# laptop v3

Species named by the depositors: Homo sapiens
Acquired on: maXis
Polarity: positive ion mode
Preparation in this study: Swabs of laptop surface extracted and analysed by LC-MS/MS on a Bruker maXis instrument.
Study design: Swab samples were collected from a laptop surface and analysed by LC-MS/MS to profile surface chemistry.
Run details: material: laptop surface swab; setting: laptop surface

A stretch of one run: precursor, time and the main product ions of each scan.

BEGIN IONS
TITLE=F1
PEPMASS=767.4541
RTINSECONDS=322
117.073 8
161.091 8
171.097 10
211.097 9
213.113 5
227.129 5
239.126 9
243.133 5
253.141 5
335.216 9
351.219 5
353.228 27
354.226 5
365.270 5
437.217 20
438.210 8
451.229 7
508.266 6
561.340 6
579.349 23
580.354 11
581.342 6
750.460 8
751.448 6
753.494 5
763.482 10
765.425 7
767.454 100
END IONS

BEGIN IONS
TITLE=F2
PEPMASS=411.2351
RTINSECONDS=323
79.900 10
91.051 10
95.095 12
105.070 11
113.108 10
118.968 10
135.114 14
147.082 11
148.012 15
149.063 10
154.032 13
163.960 10
166.057 12
180.080 10
184.038 14
187.101 10
211.102 10
229.096 13
237.098 11
245.726 12
257.095 12
257.225 10
258.094 11
265.163 13
269.078 10
281.216 12
283.247 13
411.232 100
END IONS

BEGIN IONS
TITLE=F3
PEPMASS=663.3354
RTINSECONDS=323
125.095 9
145.102 7
163.111 7
171.104 7
207.145 5
209.116 9
210.121 7
211.097 8
227.128 7
249.111 32
281.142 6
301.181 6
337.102 9
345.166 6
345.238 7
346.244 7
347.217 7
351.196 6
371.184 6
396.226 5
437.216 10
438.212 7
475.234 23
547.339 6
660.418 8
661.382 9
661.421 10
663.338 100
END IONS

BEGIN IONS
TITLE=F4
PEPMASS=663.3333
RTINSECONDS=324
137.095 19
169.097 16
235.144 15
249.112 55
249.148 20
267.154 15
291.165 15
337.100 15
347.221 33
349.208 20
393.217 15
435.236 15
437.216 24
438.216 25
457.305 16
475.224 65
476.239 16
477.287 14
478.291 18
519.362 12
545.345 13
593.354 13
631.286 13
660.365 20
660.448 19
661.391 36
661.409 15
663.334 100
END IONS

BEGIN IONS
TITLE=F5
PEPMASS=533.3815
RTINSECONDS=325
105.069 11
137.093 6
165.092 5
185.102 5
188.890 6
191.145 5
227.251 5
235.176 5
261.172 5
283.113 6
307.194 6
309.167 5
322.324 5
337.109 6
346.201 6
349.215 5
360.218 5
373.199 5
375.250 6
415.220 8
420.211 5
427.218 6
463.316 5
487.247 5
520.350 5
531.281 11
531.363 44
533.380 100
END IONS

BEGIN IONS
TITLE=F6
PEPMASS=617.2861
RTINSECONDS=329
125.095 12
133.099 9
171.107 17
175.152 9
192.101 12
227.111 10
312.206 10
317.175 9
323.657 10
333.206 10
337.100 11
337.280 10
361.230 9
365.130 13
403.259 11
405.235 11
427.241 9
436.213 10
457.522 11
461.290 9
499.340 10
501.288 12
503.292 14
615.272 13
615.350 11
615.374 11
615.385 10
617.288 100
END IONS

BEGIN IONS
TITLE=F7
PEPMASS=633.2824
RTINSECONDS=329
105.078 10
121.104 10
125.099 12
144.831 10
183.116 10
191.104 15
239.240 10
247.074 12
248.095 11
317.221 11
319.199 10
320.140 31
321.132 14
337.103 26
351.215 18
391.219 13
417.286 14
435.267 10
437.265 12
445.301 13
446.301 11
451.224 11
478.152 11
517.330 10
630.379 14
631.360 21
631.411 19
633.282 100
END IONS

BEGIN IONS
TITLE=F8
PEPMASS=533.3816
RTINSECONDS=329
95.085 4
109.105 5
119.087 3
151.105 3
157.095 5
168.082 3
179.107 4
189.990 3
191.115 3
195.092 3
213.129 3
223.071 4
223.092 6
227.121 6
252.117 3
277.147 6
279.198 4
280.162 4
319.182 3
345.129 3
355.157 3
397.212 3
399.291 3
431.274 3
435.269 3
530.362 9
531.368 17
533.382 100
END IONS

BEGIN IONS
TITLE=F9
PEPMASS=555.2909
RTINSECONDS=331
87.023 17
95.917 17
98.984 42
99.006 16
105.072 23
109.030 26
111.080 26
119.044 16
119.088 23
135.116 20
155.010 100
163.118 18
165.127 17
171.081 18
171.108 28
199.111 16
207.139 17
218.092 16
227.126 36
243.025 16
305.222 16
309.204 24
338.142 16
365.239 29
416.184 20
536.312 17
552.325 20
553.353 37
END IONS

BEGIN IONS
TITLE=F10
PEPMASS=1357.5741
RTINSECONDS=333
119.091 15
143.080 18
163.075 14
201.097 14
214.134 14
247.181 16
253.156 14
258.989 14
307.160 14
337.207 21
484.281 16
492.922 14
495.294 18
509.356 14
555.299 20
681.414 14
698.416 16
722.358 14
726.473 14
737.502 15
800.374 18
1177.483 16
1179.553 14
1237.516 21
1297.553 20
1298.557 18
1300.534 14
1357.559 100
END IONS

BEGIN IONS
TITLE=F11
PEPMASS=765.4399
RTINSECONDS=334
163.113 14
171.108 11
191.100 10
209.162 9
211.099 12
227.127 22
231.141 9
303.117 10
315.207 9
339.171 10
351.207 10
353.228 14
383.155 9
395.277 9
435.269 10
438.219 10
465.275 9
477.240 11
549.318 11
575.292 11
577.335 33
578.339 24
581.332 9
581.390 9
639.371 9
761.402 9
763.452 20
765.434 100
END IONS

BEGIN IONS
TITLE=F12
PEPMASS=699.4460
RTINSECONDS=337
54.015 47
105.081 43
110.108 45
122.107 44
123.100 42
126.096 49
131.072 50
151.107 68
153.130 64
169.112 44
171.108 60
175.109 44
180.072 42
194.156 45
200.159 42
331.178 60
333.217 45
356.232 44
363.224 58
388.239 42
415.235 50
419.278 44
423.229 52
510.332 65
543.323 52
546.307 47
696.439 50
697.418 100
END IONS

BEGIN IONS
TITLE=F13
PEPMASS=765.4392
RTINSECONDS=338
125.101 15
133.065 13
137.090 13
154.025 14
171.100 16
178.111 19
211.096 13
211.211 13
233.149 15
281.114 16
313.324 14
320.705 15
335.206 13
351.221 13
393.244 16
407.237 14
435.220 13
437.261 17
447.272 17
459.269 20
460.244 20
577.338 37
666.249 13
745.434 16
749.451 13
763.422 47
763.480 22
765.430 100
END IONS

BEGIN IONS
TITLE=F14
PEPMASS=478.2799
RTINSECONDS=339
111.129 12
151.081 10
159.115 17
163.108 9
167.065 12
173.060 9
179.108 10
201.170 11
221.142 11
221.189 12
226.224 10
277.212 10
286.142 10
307.100 23
309.114 11
336.222 10
337.179 10
351.129 15
351.227 12
393.724 10
399.315 10
423.372 16
459.336 11
461.789 12
475.289 17
476.277 11
476.303 14
478.285 100
END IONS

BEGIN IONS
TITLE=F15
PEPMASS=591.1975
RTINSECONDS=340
105.033 11
121.101 4
163.074 55
164.073 9
193.147 4
202.006 4
238.874 4
249.116 4
249.148 9
262.131 4
290.193 5
291.207 4
301.175 5
305.192 4
307.096 100
307.217 5
308.098 24
309.093 4
319.226 7
333.199 7
343.127 4
418.221 4
461.316 6
471.264 4
507.307 5
588.391 7
589.341 10
589.392 12
END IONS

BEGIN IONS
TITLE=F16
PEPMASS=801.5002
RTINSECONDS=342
119.085 18
133.100 13
165.086 12
171.120 13
184.072 20
215.089 12
217.101 16
226.110 12
227.130 13
235.176 12
238.137 12
247.134 12
293.164 12
304.195 12
313.148 13
319.219 23
379.207 19
392.209 15
459.225 18
493.315 13
517.272 14
543.382 15
615.421 14
623.343 14
662.391 12
784.461 23
799.490 26
801.498 100
END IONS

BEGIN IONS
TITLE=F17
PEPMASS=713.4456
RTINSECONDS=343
91.051 14
125.098 11
149.095 20
155.110 13
174.064 10
193.124 11
233.070 10
267.164 16
275.164 10
333.205 16
350.231 10
365.136 19
366.139 19
367.145 20
368.145 11
369.229 12
371.168 12
371.215 15
373.226 11
375.253 28
451.270 11
506.299 12
543.304 12
694.401 11
699.429 12
710.455 11
711.404 46
713.444 100
END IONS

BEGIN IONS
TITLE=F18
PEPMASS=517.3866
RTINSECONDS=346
119.083 16
124.026 18
125.002 18
134.115 17
145.100 35
159.113 30
184.072 19
187.036 21
207.097 16
221.154 18
236.997 16
261.105 16
266.109 18
277.229 16
279.192 15
289.133 17
292.189 18
303.152 18
318.179 16
327.191 16
345.203 17
361.234 16
397.323 16
415.282 17
431.248 16
515.294 39
515.362 50
517.383 100
END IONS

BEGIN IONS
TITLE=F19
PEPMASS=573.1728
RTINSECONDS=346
107.087 3
124.050 2
125.062 2
125.094 2
149.062 3
164.087 2
189.059 2
203.113 2
211.105 3
233.076 14
249.145 2
277.182 3
279.156 3
285.158 2
291.187 3
293.166 3
305.156 2
318.253 2
365.132 3
381.094 7
383.242 3
385.233 3
451.141 4
504.949 2
531.367 3
570.341 3
571.343 3
573.173 100
END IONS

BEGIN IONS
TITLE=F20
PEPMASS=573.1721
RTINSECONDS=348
105.037 5
107.091 5
145.099 5
151.061 5
166.080 4
175.112 7
182.071 5
191.108 5
220.119 5
233.079 7
259.127 5
261.106 6
261.141 5
273.142 5
317.171 8
325.172 5
333.208 5
365.128 6
381.094 14
385.270 6
386.227 5
391.195 5
413.242 7
451.149 5
453.351 5
570.331 5
571.146 5
573.172 100
END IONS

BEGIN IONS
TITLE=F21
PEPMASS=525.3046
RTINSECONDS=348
88.916 12
107.941 11
135.090 12
145.066 12
159.123 12
162.975 11
166.016 14
175.109 13
175.149 17
185.064 13
194.171 12
199.064 11
211.105 14
225.054 13
229.162 15
233.077 12
259.120 13
263.014 12
277.176 12
289.191 13
291.183 18
309.251 11
332.231 13
369.103 14
389.310 12
429.239 12
449.287 11
525.303 100
END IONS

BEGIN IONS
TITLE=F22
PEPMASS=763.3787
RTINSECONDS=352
146.981 14
221.054 9
321.143 24
322.146 5
365.133 11
421.232 100
422.235 21
423.240 7
END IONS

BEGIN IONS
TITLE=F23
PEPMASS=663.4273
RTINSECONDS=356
145.099 6
184.074 14
227.135 7
243.087 5
246.143 4
321.207 5
323.142 5
364.344 4
365.137 100
366.139 29
546.363 6
547.362 7
660.390 5
661.417 10
661.468 10
663.430 46
END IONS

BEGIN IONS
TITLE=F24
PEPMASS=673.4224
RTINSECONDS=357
135.121 17
169.094 18
171.103 21
187.112 18
193.127 22
230.152 18
249.153 18
261.192 18
293.181 35
325.230 18
329.171 18
333.170 25
335.217 23
335.264 22
337.104 24
342.681 19
343.196 26
365.137 99
366.194 18
374.231 32
375.208 18
379.271 23
433.278 20
485.315 22
586.268 18
652.420 28
671.429 64
673.421 100
END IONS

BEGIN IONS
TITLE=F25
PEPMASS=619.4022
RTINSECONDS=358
115.981 12
129.063 12
165.092 22
184.100 12
185.162 11
191.108 12
220.097 10
267.103 11
279.096 11
281.133 14
294.896 11
307.188 13
311.230 12
318.051 11
318.202 14
321.241 23
336.211 10
365.137 29
366.132 18
419.247 23
431.260 18
462.279 10
504.334 14
525.325 11
617.368 28
617.426 40
617.870 12
619.402 100
END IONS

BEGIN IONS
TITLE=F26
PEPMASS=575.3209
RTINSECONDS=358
125.099 16
169.001 10
172.125 12
199.033 10
209.104 11
225.114 9
246.154 10
249.111 11
261.123 19
267.113 15
301.037 12
351.229 9
365.133 17
372.266 10
387.207 15
391.200 10
391.247 10
393.228 13
394.372 10
434.338 10
529.892 10
541.860 13
573.288 10
573.326 24
573.343 24
573.356 18
573.406 31
575.321 100
END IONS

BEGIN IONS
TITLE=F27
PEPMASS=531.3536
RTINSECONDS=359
119.087 5
121.072 6
121.118 6
156.924 5
159.133 5
195.108 6
207.111 5
235.100 6
247.133 5
261.192 5
289.144 6
331.170 5
337.219 7
361.239 7
365.212 5
371.244 8
389.262 7
395.415 6
415.281 20
416.285 6
417.209 5
425.302 5
473.331 6
497.812 7
503.155 6
515.326 6
529.347 23
531.355 100
END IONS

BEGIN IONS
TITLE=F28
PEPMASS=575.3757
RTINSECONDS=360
91.053 21
93.075 21
109.109 28
119.018 21
127.128 23
131.084 20
134.971 20
163.149 26
177.118 20
181.136 20
245.135 24
261.102 23
275.160 34
276.131 20
284.162 24
290.149 21
291.153 21
305.177 20
311.258 26
365.131 51
392.215 25
401.233 26
497.307 24
510.362 24
529.348 20
573.341 30
573.402 100
575.380 95
END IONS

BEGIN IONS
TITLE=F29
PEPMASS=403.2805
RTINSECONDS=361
95.048 11
119.085 13
141.945 9
150.127 15
154.986 13
157.090 12
159.078 14
175.144 11
180.048 10
199.027 12
199.111 11
199.148 13
214.053 16
217.113 14
223.125 12
229.125 12
236.287 11
244.105 13
247.084 13
261.076 11
286.149 10
290.203 15
305.215 11
307.258 13
342.280 11
343.171 11
385.258 12
403.280 100
END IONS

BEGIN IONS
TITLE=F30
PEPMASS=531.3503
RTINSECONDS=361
91.051 31
98.100 29
153.148 30
201.148 28
217.110 33
227.130 29
231.943 28
234.201 28
248.129 36
259.101 29
260.113 37
265.101 29
317.225 29
331.173 47
333.210 36
351.218 30
369.234 29
373.233 36
387.240 38
431.801 28
457.335 33
473.234 32
497.319 32
503.333 31
513.348 33
514.317 45
515.287 36
529.357 100
END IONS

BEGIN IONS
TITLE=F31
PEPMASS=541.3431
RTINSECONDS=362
121.097 3
125.099 3
135.122 3
149.100 3
155.103 3
168.129 3
224.213 3
261.109 54
262.117 6
263.193 4
265.102 3
265.141 7
266.158 4
267.156 11
267.199 3
268.170 3
299.152 3
301.138 11
339.145 3
351.147 3
403.249 4
429.256 3
483.341 3
497.378 3
523.371 3
538.351 7
539.350 23
541.347 100
END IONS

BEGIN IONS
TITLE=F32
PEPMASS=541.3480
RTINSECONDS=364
150.139 5
166.091 5
222.200 5
228.272 5
229.241 5
246.095 5
251.127 6
261.111 46
262.112 18
263.137 5
264.125 6
265.140 13
267.122 5
267.155 9
281.170 5
299.164 6
301.138 13
354.113 5
403.239 7
413.280 5
423.328 5
429.262 5
486.415 5
520.361 5
524.315 8
538.347 5
539.347 28
541.347 100
END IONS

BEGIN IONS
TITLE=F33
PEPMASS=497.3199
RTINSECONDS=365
65.953 3
109.063 5
111.108 3
121.104 3
131.091 5
147.111 4
149.134 3
165.088 3
167.809 4
169.051 3
171.100 4
171.120 3
185.040 3
211.194 3
217.152 4
245.142 3
259.098 6
278.977 3
301.146 4
305.059 3
337.279 3
339.204 3
427.285 3
478.175 3
494.814 3
495.317 4
495.329 4
497.320 100
END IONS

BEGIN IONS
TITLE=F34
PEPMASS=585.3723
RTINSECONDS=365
112.087 2
113.013 3
133.065 2
151.083 2
174.090 3
177.116 2
191.149 2
227.132 3
293.205 4
298.125 2
301.167 3
305.221 2
306.217 4
311.192 2
320.229 2
383.187 2
401.257 3
401.970 2
432.240 2
463.266 2
523.325 2
551.012 2
565.331 2
570.380 3
582.388 3
582.685 3
583.374 9
585.371 100
END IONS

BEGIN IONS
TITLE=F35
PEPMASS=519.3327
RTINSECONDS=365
94.909 4
107.084 5
123.082 4
125.095 5
171.096 4
195.119 4
197.194 4
207.847 4
211.087 3
225.108 8
227.101 4
227.129 21
237.071 4
245.140 4
286.223 3
335.210 4
359.214 7
370.752 4
481.355 12
482.347 4
483.236 4
509.302 4
516.372 6
516.380 7
517.272 4
517.332 17
517.382 28
519.333 100
END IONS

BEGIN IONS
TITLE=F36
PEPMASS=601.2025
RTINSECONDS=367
97.112 13
105.041 17
116.030 14
173.103 15
173.126 14
191.106 30
205.013 16
205.104 14
220.265 15
233.079 27
234.082 17
245.135 15
276.187 14
295.200 14
305.139 14
307.181 14
317.180 14
345.246 14
365.142 24
379.234 15
381.097 20
382.245 14
385.239 14
421.105 14
479.157 17
599.358 19
599.431 16
601.202 100
END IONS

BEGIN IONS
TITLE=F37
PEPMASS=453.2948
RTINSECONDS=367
93.085 4
105.070 4
107.083 6
121.118 4
123.041 3
125.094 4
131.050 4
133.823 4
143.099 3
153.098 4
179.071 3
181.126 4
186.789 4
207.100 4
220.041 4
229.204 4
237.156 6
247.175 5
258.161 4
273.136 4
274.185 3
294.685 4
317.215 5
335.395 4
384.160 4
450.274 8
451.301 5
453.293 100
END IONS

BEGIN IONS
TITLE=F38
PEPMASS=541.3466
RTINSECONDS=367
95.045 2
125.094 2
149.137 1
155.098 2
161.136 1
163.153 2
171.102 1
183.119 2
191.108 2
205.118 2
211.171 1
215.128 1
233.114 1
245.142 2
261.102 3
261.123 1
261.189 1
291.305 1
339.252 2
343.160 1
356.684 1
419.242 2
495.314 2
497.360 2
537.348 1
538.372 2
539.363 8
541.345 100
END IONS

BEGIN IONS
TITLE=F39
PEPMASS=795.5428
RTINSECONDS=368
123.082 2
144.061 2
147.058 2
165.087 2
171.102 4
201.148 2
267.154 2
290.234 2
307.164 3
313.247 2
321.133 2
323.149 2
344.701 2
346.217 2
347.187 2
350.213 2
359.253 2
457.291 2
495.854 2
505.349 2
550.322 2
562.592 2
636.388 2
664.476 2
667.370 2
702.510 2
793.472 3
795.544 100
END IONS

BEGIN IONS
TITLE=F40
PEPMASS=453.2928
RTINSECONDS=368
123.122 3
141.948 3
145.097 3
157.090 3
167.104 3
202.131 3
205.093 3
221.137 4
237.178 3
247.181 3
281.139 4
290.139 3
293.110 4
307.139 3
317.208 5
333.254 4
339.223 3
351.699 3
369.283 3
420.734 4
423.242 3
423.275 4
432.260 5
436.238 3
438.821 6
451.228 5
451.297 14
453.294 100
END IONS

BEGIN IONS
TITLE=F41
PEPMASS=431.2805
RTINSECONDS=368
81.017 5
105.068 5
121.098 4
125.105 5
143.063 4
151.081 5
159.120 7
170.998 4
171.896 6
202.170 5
241.104 4
249.142 6
277.166 4
291.201 4
311.296 18
312.302 6
312.368 5
313.277 4
353.327 5
365.856 5
370.170 5
372.124 5
394.380 5
412.364 5
413.326 4
417.231 5
429.301 5
431.280 100
END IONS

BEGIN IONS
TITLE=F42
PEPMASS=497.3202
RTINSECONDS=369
95.085 2
109.107 1
130.822 1
133.088 2
139.086 2
145.100 2
177.118 2
181.126 1
201.123 2
207.100 1
245.220 1
261.112 3
263.237 2
264.238 1
296.781 1
315.663 1
341.188 1
358.180 1
430.254 1
437.702 1
453.263 1
455.197 1
479.385 2
481.369 2
494.320 2
494.814 2
495.312 1
497.320 100
END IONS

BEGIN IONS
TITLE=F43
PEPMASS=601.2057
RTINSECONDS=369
96.020 3
121.109 2
135.077 2
157.105 3
193.106 3
207.143 3
219.181 3
233.079 46
234.084 2
253.974 2
289.134 3
298.270 3
303.246 2
317.162 2
324.084 3
379.963 2
381.095 34
382.095 6
383.093 3
403.263 2
479.168 9
480.168 2
485.113 3
563.868 2
586.363 3
599.356 6
599.383 6
601.205 100
END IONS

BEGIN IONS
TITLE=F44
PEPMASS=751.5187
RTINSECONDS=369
97.107 1
123.043 2
142.083 1
145.078 1
163.144 1
184.072 2
194.243 1
217.128 1
221.160 1
233.071 1
249.230 2
250.145 1
283.123 1
293.202 1
310.165 2
323.189 1
407.170 1
471.161 1
471.407 1
509.302 2
595.316 2
632.442 1
675.372 1
675.431 2
715.482 2
749.444 3
749.490 3
751.518 100
END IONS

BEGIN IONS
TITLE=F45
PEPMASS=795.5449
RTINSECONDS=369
112.960 1
163.108 3
198.139 2
207.143 2
211.154 2
228.125 2
233.150 2
243.128 2
287.146 2
313.279 2
323.154 2
337.164 2
341.236 2
435.275 2
453.309 2
469.280 2
544.293 2
551.311 2
582.335 2
597.495 2
679.460 2
730.177 2
791.508 2
792.429 2
792.519 2
793.270 2
793.514 3
795.544 100
END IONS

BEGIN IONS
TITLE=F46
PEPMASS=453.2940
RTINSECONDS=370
70.997 3
99.046 3
107.087 3
133.088 3
144.076 3
147.109 3
175.083 3
177.112 4
181.053 5
185.078 3
189.131 3
210.115 3
217.090 3
222.150 3
227.237 4
231.174 4
246.226 3
257.200 4
291.071 3
294.153 3
330.924 3
369.142 3
406.672 3
431.281 3
433.340 5
435.267 3
451.298 9
453.292 100
END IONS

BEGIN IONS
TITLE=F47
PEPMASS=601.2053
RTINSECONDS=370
105.033 9
142.088 3
147.123 2
149.061 3
150.068 4
161.057 2
163.069 2
171.044 3
185.059 3
206.119 3
213.057 3
231.061 3
233.078 41
234.082 7
261.111 5
265.140 3
275.210 3
381.093 26
383.096 4
417.260 4
421.126 4
479.167 28
480.172 9
481.179 4
503.338 3
599.360 6
599.403 3
601.205 100
END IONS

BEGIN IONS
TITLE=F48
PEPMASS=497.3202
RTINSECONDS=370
102.067 1
109.097 1
133.080 2
133.109 1
149.124 1
177.091 2
186.102 1
187.104 2
189.133 1
203.147 1
203.170 1
209.113 1
245.979 1
277.211 2
289.216 2
297.170 1
311.132 1
311.255 1
322.907 2
368.229 1
373.203 1
401.254 1
461.346 1
482.183 1
491.749 1
495.326 3
495.407 1
497.320 100
END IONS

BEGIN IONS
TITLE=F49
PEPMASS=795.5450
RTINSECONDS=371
74.877 2
110.930 1
149.061 1
161.104 2
171.102 3
183.101 1
185.130 1
196.146 1
227.126 1
246.113 1
259.094 2
263.153 1
278.188 1
294.207 2
334.202 1
365.122 2
419.271 1
570.895 1
593.288 2
620.369 1
679.450 2
734.859 1
791.475 2
792.440 1
792.484 1
793.452 2
793.520 1
795.544 100
END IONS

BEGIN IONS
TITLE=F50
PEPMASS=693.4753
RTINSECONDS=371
80.051 2
105.066 2
113.093 2
124.999 3
136.129 2
139.110 3
161.133 3
163.081 2
184.070 15
187.112 2
191.103 4
228.151 2
235.140 2
240.188 2
275.193 2
337.199 3
347.194 3
366.233 2
395.293 2
471.062 2
477.401 2
483.407 2
579.091 2
679.394 2
691.402 4
691.448 4
691.920 2
693.478 100
END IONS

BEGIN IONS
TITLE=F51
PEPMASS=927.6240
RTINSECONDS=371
48.941 3
125.096 2
141.091 3
171.130 3
183.122 3
184.077 3
205.093 2
221.107 3
227.133 3
263.850 3
265.970 4
279.198 3
307.150 2
309.173 3
313.293 2
346.239 3
381.185 2
423.152 3
517.394 3
523.266 3
553.321 3
603.378 3
606.050 3
655.380 3
672.465 2
923.006 4
925.532 4
927.624 100
END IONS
